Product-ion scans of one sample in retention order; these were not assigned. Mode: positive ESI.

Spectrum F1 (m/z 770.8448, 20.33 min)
m/e | INTENSITY
---: | ---:
158.9626 | 12
226.9503 | 100
294.9368 | 4
362.9276 | 25
430.9134 | 17

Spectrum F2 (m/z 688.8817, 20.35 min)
m/e | INTENSITY
---: | ---:
124.1064 | 6
158.9638 | 10
200.9527 | 8
212.9762 | 39
216.9231 | 33
226.9500 | 36
251.0351 | 7
280.2662 | 6
280.9616 | 78
281.9677 | 13
313.2745 | 5
348.8863 | 5
348.9478 | 100
349.9584 | 7
350.9515 | 8
352.9040 | 6
362.9243 | 7
402.9619 | 12
416.9351 | 45
418.2610 | 6
418.9350 | 5
484.9378 | 8
549.4894 | 40
550.4995 | 15
551.5035 | 14
686.4409 | 5
686.7952 | 6
687.1376 | 12

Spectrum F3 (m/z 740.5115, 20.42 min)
m/e | INTENSITY
---: | ---:
120.9640 | 37
146.0012 | 10
164.0055 | 100
182.0205 | 15
200.9525 | 14
226.9516 | 19
338.9211 | 9
362.9357 | 9
402.9575 | 62
415.2161 | 12
416.9369 | 8
441.2249 | 8
575.5029 | 31
576.4974 | 12
577.5214 | 60
578.5191 | 25
597.4894 | 15
598.4736 | 16
599.4990 | 54
600.5020 | 33
601.5164 | 8
603.5358 | 44
695.4586 | 19
697.4762 | 48
698.4727 | 17
738.3624 | 8
738.4896 | 21
740.5138 | 66

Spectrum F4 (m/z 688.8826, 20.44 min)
m/e | INTENSITY
---: | ---:
109.1005 | 7
153.1205 | 6
158.9679 | 11
212.9734 | 42
216.9229 | 12
222.8716 | 5
225.0460 | 7
226.9518 | 25
234.9565 | 7
237.2207 | 8
239.2321 | 18
280.2592 | 15
280.9613 | 66
281.9630 | 14
282.2957 | 7
302.9460 | 6
348.9478 | 91
393.2567 | 7
402.9657 | 19
416.9393 | 32
428.9102 | 6
474.8930 | 6
542.1897 | 6
549.4899 | 100
550.4952 | 48
551.5013 | 24
685.4406 | 6
686.4622 | 7

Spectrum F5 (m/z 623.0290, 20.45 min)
m/e | INTENSITY
---: | ---:
212.9731 | 20
226.9523 | 9
269.9326 | 9
280.9622 | 46
289.9410 | 7
290.9263 | 6
291.9355 | 5
331.9469 | 9
348.9451 | 20
351.9565 | 12
353.9601 | 8
371.9698 | 5
373.9641 | 6
393.9679 | 25
402.9539 | 6
413.9746 | 7
415.9731 | 16
455.9851 | 24
457.9822 | 7
475.9868 | 24
476.9846 | 5
477.9824 | 41
478.9837 | 6
540.0046 | 89
541.0106 | 14
558.0153 | 31
559.0303 | 5
623.0284 | 100

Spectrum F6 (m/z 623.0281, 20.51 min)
m/e | INTENSITY
---: | ---:
123.9926 | 3
125.9918 | 3
274.9343 | 3
287.9467 | 3
289.9454 | 4
290.9267 | 4
291.9395 | 5
331.9546 | 9
332.9414 | 3
351.9586 | 4
353.9509 | 5
391.9652 | 3
393.9683 | 12
413.9789 | 10
415.9716 | 9
455.9868 | 17
457.9766 | 4
475.9936 | 15
477.9898 | 30
478.9951 | 6
540.0056 | 72
541.0098 | 7
558.0136 | 24
623.0321 | 100

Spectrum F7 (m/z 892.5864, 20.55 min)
m/e | INTENSITY
---: | ---:
127.1117 | 7
188.0953 | 17
189.1574 | 7
190.9933 | 8
220.0330 | 6
247.2486 | 8
266.2645 | 6
299.1452 | 6
304.0797 | 8
317.9602 | 6
327.2929 | 9
403.9758 | 6
453.1697 | 6
532.2006 | 6
559.1300 | 5
589.5242 | 100
590.5190 | 40
591.4979 | 10
592.4915 | 6
639.3352 | 7
687.4594 | 6
706.3161 | 6
725.2669 | 6
747.3160 | 6
768.5116 | 11
808.5388 | 7
857.3588 | 5
865.8663 | 6

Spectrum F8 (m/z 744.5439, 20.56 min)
m/e | INTENSITY
---: | ---:
97.1000 | 4
109.0675 | 3
111.1116 | 4
120.0777 | 3
120.9646 | 4
121.1006 | 5
135.1162 | 5
149.1363 | 3
232.1424 | 4
245.0866 | 6
265.2486 | 11
267.2740 | 3
308.2920 | 6
309.2988 | 4
327.1225 | 4
339.2691 | 4
339.2943 | 10
372.1786 | 3
488.9702 | 4
577.5157 | 3
578.5236 | 3
579.5261 | 4
596.8282 | 3
600.5032 | 4
603.5336 | 100
604.5443 | 29
605.5535 | 10
740.5001 | 3

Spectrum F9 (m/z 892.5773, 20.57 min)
m/e | INTENSITY
---: | ---:
106.0676 | 9
135.1156 | 10
137.1315 | 7
188.0910 | 7
215.0004 | 8
218.9274 | 7
220.0431 | 8
244.1273 | 7
268.0585 | 7
306.0510 | 9
353.0766 | 9
404.0851 | 13
500.2468 | 7
530.5919 | 8
561.1879 | 8
589.5226 | 100
589.6184 | 8
590.5318 | 33
643.8539 | 7
653.9783 | 7
660.8092 | 9
663.1749 | 8
678.8537 | 9
728.7472 | 7
757.0633 | 8
819.2964 | 7
856.5756 | 8
873.7967 | 8

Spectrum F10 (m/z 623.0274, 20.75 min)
m/e | INTENSITY
---: | ---:
269.9354 | 6
287.9475 | 5
289.9428 | 7
290.9294 | 6
291.9372 | 4
311.9471 | 4
329.9561 | 4
331.9547 | 14
333.9532 | 7
351.9595 | 11
353.9562 | 8
354.9380 | 4
373.9639 | 6
393.9705 | 23
413.9772 | 14
415.9752 | 14
455.9861 | 22
457.9823 | 6
475.9936 | 21
477.9887 | 37
478.9854 | 5
540.0058 | 100
541.0065 | 14
558.0164 | 36
623.0302 | 94

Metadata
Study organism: Colostethus panamansis
Acquired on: maXis
Medium: R2A broth
Extract: ethyl acetate
Setting: ventral skin
Study: 3D molecular cartography of the Panamanian rocket frog Colostethus panamansis (Dendrobatidae)
Keywords: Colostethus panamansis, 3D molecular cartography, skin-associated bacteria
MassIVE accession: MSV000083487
